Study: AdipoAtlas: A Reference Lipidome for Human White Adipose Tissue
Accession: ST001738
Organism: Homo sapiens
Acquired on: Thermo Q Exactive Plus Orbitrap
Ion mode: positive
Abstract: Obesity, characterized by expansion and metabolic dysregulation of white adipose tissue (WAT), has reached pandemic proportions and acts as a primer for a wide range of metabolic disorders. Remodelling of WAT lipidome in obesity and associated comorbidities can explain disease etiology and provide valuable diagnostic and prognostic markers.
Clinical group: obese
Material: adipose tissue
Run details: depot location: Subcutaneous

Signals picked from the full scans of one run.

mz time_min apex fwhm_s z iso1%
880.813 23.75 1.5e7 24 - -
100.311 23.75 5.7e6 2 - -
897.730 23.75 5.0e6 12 - -
100.422 23.75 3.5e6 4 - -
859.775 23.75 2.3e6 7 1 87
850.828 23.77 3.4e6 8 - -
102.128 23.78 2.3e7 2 - -
219.198 23.78 5.2e6 8 - -
219.449 23.79 2.9e6 25 - -
881.815 23.79 2.5e6 19 - -
158.027 23.80 9.7e6 7 - -
877.874 23.81 2.0e6 11 - -
876.731 23.81 2.8e6 17 - -
603.534 23.83 7.3e6 28 1 54
902.862 23.84 4.2e6 8 - -
903.866 23.86 3.9e6 6 1 30
900.800 23.87 4.6e6 19 1 70
100.312 23.88 4.3e7 7 3 15
100.311 23.88 1.7e7 7 - -
100.534 23.88 8.7e6 6 - -
225.701 23.88 2.3e6 34 2 25
100.423 23.89 2.6e7 11 - -
158.027 23.90 1.2e7 4 - -
100.422 23.90 1.0e7 10 3 30
100.646 23.93 7.2e6 8 - -
100.645 23.94 2.5e6 17 - -
100.423 23.94 2.5e7 6 - -
902.876 23.94 2.1e6 44 1 71
876.845 23.95 8.1e6 5 - -
926.816 23.98 2.7e7 21 1 66
100.423 24.02 2.1e7 20 - -
158.027 24.02 1.6e7 7 - -
902.863 24.02 3.8e6 4 - -
876.846 24.03 6.0e6 7 1 70
902.778 24.06 2.4e6 6 - -
100.312 24.08 3.1e7 7 - -
883.763 24.08 3.3e6 42 - -
952.832 24.12 1.5e7 18 1 64
910.780 24.13 2.4e6 27 - -
158.027 24.13 1.8e7 7 - -
216.085 24.13 1.1e7 17 - -
141.000 24.13 6.3e6 12 - -
882.790 24.17 4.1e6 18 1 81
902.863 24.17 4.0e6 13 1 71
102.128 24.18 4.3e7 8 - -
100.076 24.19 3.8e6 28 - -
103.202 24.19 3.5e6 3 - -
908.805 24.19 3.4e6 14 - -
909.809 24.21 2.7e6 10 - -
216.085 24.24 1.1e7 9 - -
198.185 24.26 8.8e6 2 - -
103.202 24.26 7.1e6 4 - -
100.423 24.26 1.7e7 3 - -
903.866 24.26 2.3e6 3 - -
102.128 24.27 4.5e7 2 - -
158.027 24.28 2.0e7 11 - -
103.314 24.28 4.7e6 6 - -
902.779 24.28 2.7e6 17 1 64
100.312 24.30 3.5e7 12 - -
838.785 24.30 9.6e6 18 - -
103.202 24.30 8.0e6 3 - -
103.201 24.30 3.1e6 14 - -
876.846 24.31 2.0e6 7 - -
902.862 24.32 3.3e6 4 - -
216.085 24.33 1.1e7 2 - -
103.202 24.33 7.3e6 8 - -
839.789 24.33 5.1e6 17 1 31
863.789 24.35 4.3e6 19 - -
100.423 24.36 2.2e7 4 - -
102.128 24.37 4.7e7 2 - -
100.312 24.37 3.7e7 11 - -
902.862 24.37 4.1e6 6 1 65
862.785 24.38 7.6e6 16 - -
225.702 24.38 2.0e6 15 - -
903.773 24.39 2.9e6 20 1 30
867.812 24.40 2.2e6 20 - -
100.423 24.42 2.3e7 6 - -
907.772 24.42 2.0e7 45 1 65
100.535 24.42 7.6e6 14 - -
888.801 24.42 3.6e6 19 - -
102.128 24.43 6.5e7 6 - -
889.804 24.45 2.3e6 21 - -
141.000 24.46 6.7e6 5 - -
102.128 24.47 6.9e7 3 - -
146.980 24.47 2.7e6 34 - -
100.423 24.48 1.7e7 7 - -
100.312 24.52 2.4e7 11 - -
144.982 24.52 6.4e6 32 - -
832.775 24.52 4.8e6 14 - -
102.128 24.52 7.9e7 4 1 7
215.089 24.52 2.1e6 33 - -
141.000 24.53 7.4e6 5 - -
833.778 24.54 3.0e6 12 - -
858.790 24.58 9.6e6 15 1 60
215.089 24.58 2.0e6 4 - -
146.980 24.58 3.0e6 6 - -
144.982 24.59 6.6e6 4 - -
923.745 24.59 6.4e6 38 1 73
100.076 24.59 4.2e6 18 - -
102.128 24.60 9.2e7 5 - -
100.423 24.60 1.1e7 8 - -
141.000 24.61 7.2e6 5 - -
214.084 24.61 2.0e6 9 - -
158.027 24.64 2.2e7 13 - -
102.128 24.65 9.6e7 2 1 7
158.027 24.66 2.4e7 5 - -
102.128 24.68 1.0e8 3 - -
214.084 24.69 2.1e6 6 - -
100.312 24.70 1.1e7 6 - -
102.128 24.71 1.0e8 2 - -
144.982 24.72 7.7e6 8 - -
159.011 24.72 2.1e6 33 - -
102.128 24.74 1.1e8 3 - -
141.000 24.74 7.5e6 5 - -
215.089 24.74 2.4e6 19 - -
149.023 24.74 2.0e6 18 - -
102.128 24.77 1.0e8 2 - -
146.980 24.77 3.8e6 15 - -
214.085 24.77 2.1e6 8 - -
808.775 24.77 3.4e6 21 1 60
102.128 24.78 1.0e8 3 - -
100.076 24.78 4.1e6 9 - -
158.027 24.79 2.4e7 14 1 7
103.956 24.79 2.1e6 20 - -
102.128 24.80 1.0e8 2 - -
141.000 24.81 7.5e6 11 - -
100.423 24.82 3.6e6 8 - -
834.791 24.83 4.1e6 24 - -
102.128 24.85 9.8e7 3 - -
838.785 24.85 1.8e7 14 1 60
954.848 24.85 1.4e7 26 1 67
100.076 24.85 4.3e6 10 - -
835.794 24.85 2.3e6 24 - -
885.730 24.85 2.2e6 31 1 64
869.756 24.86 6.0e6 30 - -
146.980 24.89 4.0e6 10 - -
870.760 24.89 3.5e6 27 - -
103.202 24.92 3.1e6 4 - -
934.791 24.92 3.0e6 86 - -
101.869 24.93 2.0e6 6 - -
214.095 24.93 2.0e6 9 - -
146.980 24.94 3.8e6 2 - -
884.806 24.95 4.5e6 22 1 61
103.314 24.95 2.0e6 12 - -
896.775 24.96 7.5e6 33 - -
933.787 24.96 4.5e6 86 - -
916.832 24.96 4.6e7 18 1 66
956.854 24.96 3.5e6 25 - -
101.869 24.96 2.2e6 4 - -
102.128 24.97 9.8e7 3 1 0
141.000 24.97 6.7e6 3 1 10
910.821 24.97 5.7e6 13 1 63
158.027 24.99 2.3e7 3 1 8
919.841 25.01 2.6e6 16 1 26
897.779 25.03 2.5e6 32 - -
149.023 25.03 2.3e6 18 - -
911.746 25.03 4.8e6 38 1 58
214.084 25.03 2.1e6 11 - -
895.772 25.04 1.2e7 36 - -
100.076 25.05 4.5e6 7 - -
214.085 25.09 2.1e6 14 - -
215.089 25.10 2.2e6 12 - -
144.982 25.14 9.4e6 21 - -
141.000 25.15 8.4e6 6 - -
103.956 25.15 2.5e6 22 - -
149.023 25.15 2.5e6 8 - -
214.084 25.19 2.4e6 5 - -
100.076 25.22 4.4e6 3 - -
144.982 25.23 1.0e7 8 - -
141.000 25.24 8.1e6 4 - -
158.027 25.25 2.6e7 13 - -
141.000 25.28 7.6e6 2 - -
149.023 25.30 2.9e6 23 - -
860.806 25.32 2.6e6 21 1 60
146.980 25.33 5.0e6 22 - -
214.084 25.34 2.3e6 14 - -
159.011 25.36 2.3e6 32 - -
100.076 25.38 4.4e6 6 - -
212.074 25.38 2.2e6 119 - -
146.980 25.40 4.6e6 2 - -
214.085 25.41 2.4e6 15 - -
159.011 25.41 2.2e6 8 - -
141.000 25.43 8.0e6 9 - -
103.956 25.43 2.6e6 19 - -
158.027 25.45 2.6e7 11 - -
921.788 25.46 3.8e6 52 1 68
937.762 25.47 2.3e6 35 1 64
876.801 25.50 9.1e6 2 1 60
850.785 25.50 2.0e6 2 1 50
980.864 25.52 3.5e6 16 1 80
949.761 25.52 2.2e6 68 1 68
146.980 25.54 4.8e6 5 - -
158.027 25.55 2.6e7 7 - -
100.076 25.58 4.4e6 4 - -
226.951 25.58 3.1e6 36 - -
145.017 25.58 1.9e6 7 - -
158.027 25.60 2.5e7 3 - -
954.848 25.60 2.4e7 15 1 68
976.781 25.60 3.0e6 23 1 37
959.803 25.61 8.1e6 17 1 63
